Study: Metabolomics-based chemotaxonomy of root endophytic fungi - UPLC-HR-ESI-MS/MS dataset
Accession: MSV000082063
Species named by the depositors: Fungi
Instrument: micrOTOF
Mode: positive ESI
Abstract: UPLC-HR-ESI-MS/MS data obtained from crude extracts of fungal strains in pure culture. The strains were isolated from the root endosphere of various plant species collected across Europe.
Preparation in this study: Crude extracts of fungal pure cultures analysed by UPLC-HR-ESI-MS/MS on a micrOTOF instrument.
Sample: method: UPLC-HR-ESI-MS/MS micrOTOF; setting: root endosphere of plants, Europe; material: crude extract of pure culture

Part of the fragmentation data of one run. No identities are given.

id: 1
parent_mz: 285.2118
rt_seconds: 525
mz: [95.0812, 95.0874, 95.0936, 112.1261, 117.0684, 121.0948, 131.0622, 133.1059, 137.1366, 145.1028, 155.0840, 159.1194, 161.1366, 201.1201]
intensity: [39, 46, 35, 33, 49, 89, 59, 53, 72, 54, 100, 32, 58, 38]

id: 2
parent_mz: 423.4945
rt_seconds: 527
mz: [95.0750, 95.0812, 105.0654, 107.0865, 119.0835, 121.0948, 127.0723, 143.0825, 145.0951, 147.1141, 155.0840, 161.0882, 227.1391, 283.1861]
intensity: [47, 51, 71, 100, 41, 65, 40, 43, 59, 61, 42, 54, 51, 40]

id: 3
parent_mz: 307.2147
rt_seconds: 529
mz: [105.0588, 105.0654, 107.0734, 107.0799, 107.0865, 113.9559, 113.9627, 133.0912, 133.0986, 133.1059, 135.1137, 135.1211, 142.0210, 145.1028]
intensity: [45, 35, 51, 100, 81, 44, 35, 62, 69, 39, 33, 37, 38, 35]

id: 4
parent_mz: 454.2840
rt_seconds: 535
mz: [102.1243, 102.1307, 112.0656, 112.0723, 135.0842, 149.0849, 161.0560, 161.0641, 175.1081, 203.0884, 203.0974, 297.1737, 411.6872, 411.7645]
intensity: [95, 87, 75, 78, 76, 86, 82, 76, 83, 79, 82, 75, 100, 100]

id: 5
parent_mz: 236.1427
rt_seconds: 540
mz: [102.1243, 102.1307, 105.0523, 105.0588, 105.0654, 105.0719, 107.0799, 109.0606, 109.0672, 116.9379, 116.9448, 119.0419, 119.0489, 119.0835]
intensity: [97, 93, 52, 79, 100, 64, 62, 54, 51, 49, 61, 56, 72, 51]

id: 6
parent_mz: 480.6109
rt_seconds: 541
mz: [121.0669, 121.0948, 147.0755, 149.1237, 161.1366, 165.0867, 179.1484, 287.1651, 405.2692, 411.6614, 411.6872, 411.7645, 458.3099, 459.3030]
intensity: [79, 53, 66, 56, 73, 74, 70, 57, 54, 72, 100, 56, 75, 77]

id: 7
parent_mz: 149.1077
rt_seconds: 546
mz: [109.0141, 109.0208, 109.0274, 122.0472, 122.0542, 122.0612, 122.0682, 125.0970]
intensity: [53, 88, 66, 53, 100, 81, 28, 38]

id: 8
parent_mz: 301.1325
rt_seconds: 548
mz: [95.0750, 95.0812, 105.0654, 107.0405, 107.0865, 121.0599, 121.0948, 133.0912, 135.0842, 135.1137, 145.0951, 165.1193, 168.0868, 173.1220]
intensity: [39, 41, 43, 31, 87, 100, 43, 43, 46, 24, 34, 35, 25, 47]

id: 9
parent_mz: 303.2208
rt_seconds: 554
mz: [95.0812, 105.0654, 105.0719, 107.0799, 107.0865, 121.0948, 121.1018, 143.0673, 143.0749, 143.0825, 159.1114, 159.1194, 165.0622, 165.0704]
intensity: [64, 61, 59, 79, 68, 60, 77, 76, 100, 61, 73, 59, 72, 76]

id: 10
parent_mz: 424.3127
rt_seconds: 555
mz: [95.0812, 107.0734, 107.0799, 107.0865, 107.0931, 108.0746, 108.0812, 121.0878, 121.0948, 121.1018, 173.0802, 173.0886, 173.0969, 407.2662]
intensity: [55, 76, 99, 95, 66, 56, 57, 70, 100, 79, 58, 100, 80, 57]

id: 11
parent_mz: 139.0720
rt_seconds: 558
mz: [125.0970]
intensity: [100]

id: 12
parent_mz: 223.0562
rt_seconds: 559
mz: [98.9594, 101.9447, 105.0719, 107.0865, 109.0937, 110.0044, 116.9722, 121.0809, 147.0370, 156.0901, 170.9562, 178.0789, 190.1243, 209.0139]
intensity: [30, 27, 75, 100, 27, 27, 29, 31, 34, 65, 44, 36, 33, 42]

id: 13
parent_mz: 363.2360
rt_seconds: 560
mz: [119.0766, 135.0399, 135.1063, 145.0951, 149.1004, 159.1114, 161.0882, 187.1151, 197.1231, 201.1201, 207.0993, 215.0899, 215.1458, 360.2470]
intensity: [53, 49, 45, 42, 37, 37, 100, 42, 44, 41, 44, 48, 50, 37]

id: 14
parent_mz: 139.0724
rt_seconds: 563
mz: [115.0433, 115.0501, 115.0569]
intensity: [71, 100, 65]

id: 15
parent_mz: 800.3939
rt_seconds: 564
mz: [134.0969, 234.1413, 244.1189, 260.1206, 262.1424, 263.1511, 280.1377, 355.2139, 358.2608, 378.1725, 411.6614, 411.6871, 411.7645, 649.8835]
intensity: [70, 59, 100, 74, 57, 34, 34, 30, 41, 34, 70, 77, 49, 40]

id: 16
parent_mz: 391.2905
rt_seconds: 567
mz: [95.0812, 95.0874, 107.0865, 149.0384, 177.1563, 183.1143, 209.1241, 221.1207, 223.1463, 233.1220, 235.1433, 247.1448, 249.1557, 251.1748]
intensity: [33, 42, 100, 28, 26, 33, 28, 43, 41, 26, 35, 61, 32, 28]

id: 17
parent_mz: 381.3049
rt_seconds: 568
mz: [102.1243, 121.1018, 142.0739, 143.0749, 147.0370, 149.1237, 157.0912, 159.1114, 167.0838, 171.1140, 236.1572, 255.1968, 336.1922, 336.2737]
intensity: [82, 58, 61, 46, 40, 55, 100, 54, 44, 45, 44, 46, 54, 39]

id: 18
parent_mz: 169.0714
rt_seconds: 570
mz: [124.0267, 124.0337, 124.0408, 124.0479]
intensity: [29, 88, 100, 47]

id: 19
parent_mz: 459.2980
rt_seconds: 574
mz: [95.0812, 95.0874, 133.0985, 133.1059, 147.1140, 161.1285, 173.0886, 281.1378, 281.1484, 281.1591, 299.1476, 299.1586, 299.1696, 411.6871]
intensity: [93, 83, 83, 69, 64, 68, 76, 77, 91, 71, 86, 100, 72, 67]

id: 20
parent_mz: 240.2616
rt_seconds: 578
mz: [102.0986, 102.1179, 102.1243, 102.1307, 107.0733, 107.0799, 107.0865, 117.0684, 123.0878, 123.0948, 165.0540, 173.1220, 173.1304, 175.9580]
intensity: [47, 55, 80, 60, 49, 100, 84, 48, 48, 47, 48, 44, 45, 48]

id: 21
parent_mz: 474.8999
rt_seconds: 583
mz: [97.0607, 107.0799, 133.0839, 133.0912, 133.0985, 147.0678, 147.0755, 175.1501, 179.0889, 179.0974, 179.1059, 179.1144, 236.1475, 236.1572]
intensity: [44, 39, 58, 67, 48, 39, 47, 36, 53, 97, 100, 52, 42, 39]

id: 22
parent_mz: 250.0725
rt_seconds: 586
mz: [132.0893, 155.0761, 155.0840, 155.0919, 159.0713, 168.0868, 181.0918, 181.1003, 181.1088, 190.0454, 190.0542, 202.0759, 202.9526, 233.1220]
intensity: [48, 76, 100, 59, 45, 48, 60, 86, 57, 50, 48, 50, 47, 47]

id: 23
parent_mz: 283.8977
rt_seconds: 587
mz: [95.0750, 95.0812, 95.0874, 107.0865, 107.0931, 132.0820, 136.9953, 147.1063, 161.0963, 169.0929, 169.1011, 201.1111, 201.1201, 201.1291]
intensity: [73, 100, 66, 53, 53, 45, 42, 41, 45, 50, 55, 53, 100, 80]

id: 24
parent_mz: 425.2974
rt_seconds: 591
mz: [97.0607, 97.0669, 105.0653, 107.0799, 109.1004, 121.0948, 133.0912, 143.0825, 145.0951, 173.0886, 175.0997, 197.1231, 255.1663, 299.1586]
intensity: [68, 57, 78, 100, 79, 65, 58, 71, 64, 96, 76, 72, 59, 76]

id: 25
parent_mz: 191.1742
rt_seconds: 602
mz: [105.0719, 106.0768, 107.0799, 109.0937, 128.0550, 129.0631, 130.0825, 135.1063, 145.0722, 145.0951, 154.9575, 173.0635]
intensity: [76, 64, 100, 82, 79, 91, 100, 88, 85, 91, 55, 82]

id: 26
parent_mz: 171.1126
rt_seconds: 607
mz: [97.0169, 97.0231, 110.0577, 128.0478, 140.0449, 155.8997, 156.0742]
intensity: [54, 54, 97, 54, 100, 34, 51]

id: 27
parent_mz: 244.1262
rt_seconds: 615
mz: [102.1243, 105.0653, 115.9784, 116.0536, 133.0985, 142.0588, 143.0825, 147.1140, 150.1414, 157.0912, 169.1011, 171.1057, 187.0803, 225.0382]
intensity: [47, 96, 70, 100, 49, 68, 51, 53, 53, 62, 70, 70, 68, 92]

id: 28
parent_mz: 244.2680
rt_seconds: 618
mz: [107.0142, 117.0203, 117.0615, 118.0600, 119.0696, 128.0550, 131.0767, 132.0747, 134.0822, 144.0718, 145.1028, 169.0929, 170.1019, 201.1111]
intensity: [60, 63, 65, 47, 47, 77, 100, 65, 60, 63, 44, 37, 56, 42]

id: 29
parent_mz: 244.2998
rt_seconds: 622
mz: [97.9575, 97.9637, 103.1279, 105.0653, 115.0637, 119.0835, 124.0691, 128.0622, 132.0820, 134.0969, 143.0901, 163.0773, 201.1291, 217.1065]
intensity: [22, 32, 34, 42, 28, 42, 38, 30, 39, 100, 33, 28, 24, 38]

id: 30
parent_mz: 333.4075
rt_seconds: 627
mz: [95.0688, 95.0750, 95.0812, 95.0874, 95.0936, 107.0865, 109.1004, 121.0948, 133.0985, 145.0951, 147.1063, 149.1314, 163.1422, 173.1220]
intensity: [30, 38, 37, 36, 40, 100, 60, 56, 51, 47, 29, 59, 50, 35]

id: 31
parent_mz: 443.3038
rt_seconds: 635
mz: [95.0812, 95.0874, 107.0865, 109.1004, 119.0835, 121.1018, 125.1325, 135.1137, 157.0992, 211.1126, 255.1663, 381.3036, 411.6871, 443.3020]
intensity: [58, 53, 85, 54, 50, 57, 48, 43, 59, 42, 76, 100, 63, 41]

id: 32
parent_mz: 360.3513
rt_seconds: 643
mz: [95.0750, 95.0812, 175.1333, 175.1417, 264.9984, 265.0088, 265.0191, 268.2651, 268.2755, 268.2859, 268.2963, 268.3067, 269.3063, 269.3168]
intensity: [12, 14, 14, 17, 11, 19, 16, 12, 51, 100, 100, 46, 14, 13]

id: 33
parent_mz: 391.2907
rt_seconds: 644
mz: [95.0812, 95.0874, 155.0840, 155.0919, 157.0833, 157.0912, 157.0992, 197.1320, 209.1241, 235.1336, 250.1592, 250.1692, 250.1793, 250.1893]
intensity: [91, 87, 61, 68, 70, 85, 71, 55, 55, 61, 84, 100, 82, 56]

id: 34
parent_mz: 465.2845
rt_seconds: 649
mz: [95.0750, 95.0812, 95.0874, 107.0799, 107.0865, 107.0931, 123.1159, 155.1473, 155.1552, 165.0785, 165.0867, 183.0886, 183.0972, 183.1057]
intensity: [64, 95, 79, 82, 96, 67, 67, 77, 81, 89, 92, 79, 100, 71]

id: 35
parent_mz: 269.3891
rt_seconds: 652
mz: [98.9784, 105.0653, 109.1070, 119.0835, 129.0631, 131.0840, 133.0912, 142.0739, 145.0951, 147.1140, 157.0992, 158.1036, 170.1019, 185.1223]
intensity: [26, 100, 27, 41, 38, 75, 56, 27, 63, 46, 63, 26, 28, 33]

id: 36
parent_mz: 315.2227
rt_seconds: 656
mz: [95.0812, 95.0874, 95.0936, 102.1179, 102.1243, 107.0733, 107.0799, 107.0865, 119.0766, 121.0878, 121.0948, 121.1018, 135.1137, 143.0825]
intensity: [91, 99, 54, 57, 67, 50, 100, 90, 48, 56, 87, 77, 50, 54]

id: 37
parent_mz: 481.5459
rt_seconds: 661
mz: [95.0874, 125.1325, 149.1237, 149.1314, 239.1433, 258.1475, 258.1577, 355.2139, 355.2259, 381.2540, 381.2664, 411.6613, 411.6871, 423.2750]
intensity: [86, 91, 88, 74, 72, 95, 70, 80, 70, 74, 77, 100, 79, 84]

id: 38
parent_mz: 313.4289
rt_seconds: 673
mz: [95.0192, 95.0812, 95.0874, 95.0936, 102.1114, 102.1179, 102.1243, 102.1307, 102.1371, 105.0653, 117.0684, 121.0808, 121.0878, 121.0948]
intensity: [18, 17, 24, 21, 17, 63, 100, 80, 39, 17, 17, 18, 27, 18]

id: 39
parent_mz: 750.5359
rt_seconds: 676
mz: [177.1478, 177.1563, 177.1647, 177.1732, 256.2123, 273.2289, 280.2546, 280.2653, 317.2639, 411.6613, 411.6871, 411.7644, 649.8511, 649.8835]
intensity: [51, 87, 89, 51, 48, 47, 46, 61, 49, 80, 100, 68, 100, 48]

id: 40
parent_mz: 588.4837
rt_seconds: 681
mz: [101.0872, 105.0653, 125.0899, 127.1081, 159.1033, 159.1114, 163.0691, 163.0773, 173.0551, 173.0635, 173.0719, 411.6613, 411.6871, 411.7644]
intensity: [37, 37, 40, 40, 35, 38, 38, 37, 35, 38, 35, 83, 100, 65]

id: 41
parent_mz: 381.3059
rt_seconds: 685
mz: [95.0688, 95.0750, 95.0812, 95.0874, 105.0653, 107.0799, 109.1070, 149.1392, 169.1011, 171.1140, 195.1042, 211.1495, 251.1748, 252.1924]
intensity: [44, 92, 100, 47, 69, 91, 48, 55, 54, 44, 65, 83, 57, 57]

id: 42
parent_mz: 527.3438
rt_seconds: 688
mz: [102.1307, 115.0841, 135.0768, 207.1267, 347.1447, 411.6613, 411.6871, 411.7644, 433.3033, 448.2903, 465.2839, 483.2776, 483.3753, 484.3113]
intensity: [98, 47, 47, 57, 52, 86, 95, 69, 48, 68, 100, 54, 48, 45]

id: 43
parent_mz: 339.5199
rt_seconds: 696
mz: [95.0750, 95.0812, 95.0874, 97.0857, 97.0919, 97.0982, 97.1045, 98.0643, 107.0865, 122.0963, 122.1033, 125.0970, 135.1137, 135.1211]
intensity: [50, 81, 52, 46, 85, 100, 64, 55, 50, 50, 65, 58, 60, 51]

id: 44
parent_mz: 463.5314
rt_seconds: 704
mz: [97.0982, 113.1033, 115.0841, 118.0807, 118.1152, 121.0948, 135.1137, 149.0926, 149.1392, 355.2139, 411.6613, 411.6871, 411.7644, 442.3397]
intensity: [34, 35, 100, 46, 39, 52, 51, 38, 47, 78, 54, 67, 57, 34]

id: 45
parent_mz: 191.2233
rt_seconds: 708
mz: [107.0471, 110.0577, 119.0835, 130.0752, 132.1039, 145.0721, 153.0580, 154.0733]
intensity: [53, 47, 58, 100, 75, 75, 69, 67]

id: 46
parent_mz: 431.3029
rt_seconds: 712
mz: [95.0812, 95.0874, 105.0653, 105.0718, 107.0799, 107.0865, 109.1003, 119.0766, 119.0835, 173.0802, 173.0886, 173.0969, 191.0975, 427.3352]
intensity: [84, 87, 82, 91, 84, 79, 63, 64, 74, 75, 100, 81, 61, 62]

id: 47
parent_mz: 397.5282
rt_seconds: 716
mz: [95.0750, 95.0812, 95.0874, 95.0936, 97.0982, 133.0912, 157.0992, 173.0969, 173.1303, 201.1201, 209.1241, 235.1433, 249.1557, 250.1592]
intensity: [53, 100, 94, 46, 48, 42, 79, 65, 52, 46, 70, 67, 68, 93]

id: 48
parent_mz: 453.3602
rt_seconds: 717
mz: [133.0985, 145.1104, 173.0802, 173.0886, 173.0969, 173.1136, 173.1220, 301.2273, 301.2383, 301.2493, 301.2603, 411.6613, 411.6871, 411.7644]
intensity: [36, 38, 37, 50, 31, 31, 40, 35, 87, 100, 61, 42, 51, 42]

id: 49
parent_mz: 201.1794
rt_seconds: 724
mz: [102.1178, 104.8701, 121.0948, 123.0314]
intensity: [53, 79, 59, 100]

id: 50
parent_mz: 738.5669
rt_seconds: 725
mz: [135.1063, 135.1137, 155.1077, 267.1636, 267.1740, 411.2877, 411.3006, 411.3134, 411.3263, 411.6613, 411.6871, 411.7644, 649.8511, 649.8835]
intensity: [42, 44, 42, 50, 38, 52, 68, 68, 53, 74, 100, 61, 44, 48]

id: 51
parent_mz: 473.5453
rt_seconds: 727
mz: [95.0750, 95.0812, 95.0874, 119.0766, 119.0835, 119.0904, 131.0767, 131.0840, 253.1413, 253.1514, 281.1378, 281.1484, 411.6613, 411.6871]
intensity: [62, 84, 63, 83, 100, 63, 77, 69, 58, 55, 55, 50, 49, 49]

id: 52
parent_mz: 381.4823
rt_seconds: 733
mz: [95.0812, 95.0874, 105.0653, 109.1003, 123.1159, 131.0767, 143.0901, 157.0992, 171.1139, 172.0790, 181.1003, 237.1537, 251.1647, 252.1722]
intensity: [42, 34, 33, 67, 49, 27, 38, 100, 30, 31, 30, 69, 35, 72]

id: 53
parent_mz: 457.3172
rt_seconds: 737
mz: [105.0784, 124.1398, 135.0842, 135.1063, 141.1066, 145.0951, 149.1314, 173.1220, 179.1653, 179.1738, 411.6613, 411.6871, 411.7386, 411.7644]
intensity: [42, 42, 41, 42, 41, 49, 41, 41, 45, 43, 100, 100, 40, 64]

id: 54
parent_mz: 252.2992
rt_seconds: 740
mz: [105.0653, 167.0673, 180.0846, 192.0469, 223.1652]
intensity: [100, 39, 77, 84, 73]

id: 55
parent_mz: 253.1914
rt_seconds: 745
mz: [102.1050, 123.0384, 131.0767, 156.0821, 157.1151, 181.1003, 251.1445]
intensity: [65, 100, 52, 70, 60, 67, 52]

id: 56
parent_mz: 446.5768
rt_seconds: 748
mz: [95.0812, 95.0874, 107.0799, 109.1003, 133.0985, 149.1314, 157.0912, 159.1194, 177.1563, 377.3083, 378.3206, 411.6613, 411.6870, 411.7644]
intensity: [40, 36, 36, 25, 35, 30, 42, 56, 26, 100, 32, 35, 33, 24]

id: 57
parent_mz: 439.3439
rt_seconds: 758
mz: [95.0812, 95.0873, 119.0766, 119.0835, 119.0904, 121.0948, 121.1018, 123.1089, 123.1159, 133.0985, 133.1058, 135.1137, 301.2383, 439.3394]
intensity: [84, 71, 88, 100, 63, 92, 73, 62, 64, 75, 68, 75, 62, 78]

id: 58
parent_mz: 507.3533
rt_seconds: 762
mz: [95.0812, 115.0773, 115.0841, 135.1137, 135.1210, 173.0885, 191.0975, 204.0851, 408.2664, 408.2793, 411.6613, 411.6870, 411.7644, 507.3469]
intensity: [52, 42, 41, 52, 40, 43, 41, 41, 48, 52, 100, 62, 47, 78]

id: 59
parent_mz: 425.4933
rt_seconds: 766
mz: [95.0812, 95.0873, 102.1243, 113.0493, 121.0948, 133.0912, 135.1137, 147.1063, 148.1171, 149.1314, 197.1231, 201.1561, 411.6613, 411.6870]
intensity: [48, 50, 44, 40, 60, 100, 47, 42, 40, 74, 50, 53, 60, 55]

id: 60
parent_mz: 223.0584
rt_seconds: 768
mz: [96.9043, 96.9105, 102.1371, 125.0685, 167.0837, 176.9788, 189.0224, 190.9834, 205.0843, 207.0444, 208.9680, 209.0139, 211.1218]
intensity: [47, 56, 51, 53, 65, 51, 40, 100, 42, 72, 67, 67, 49]
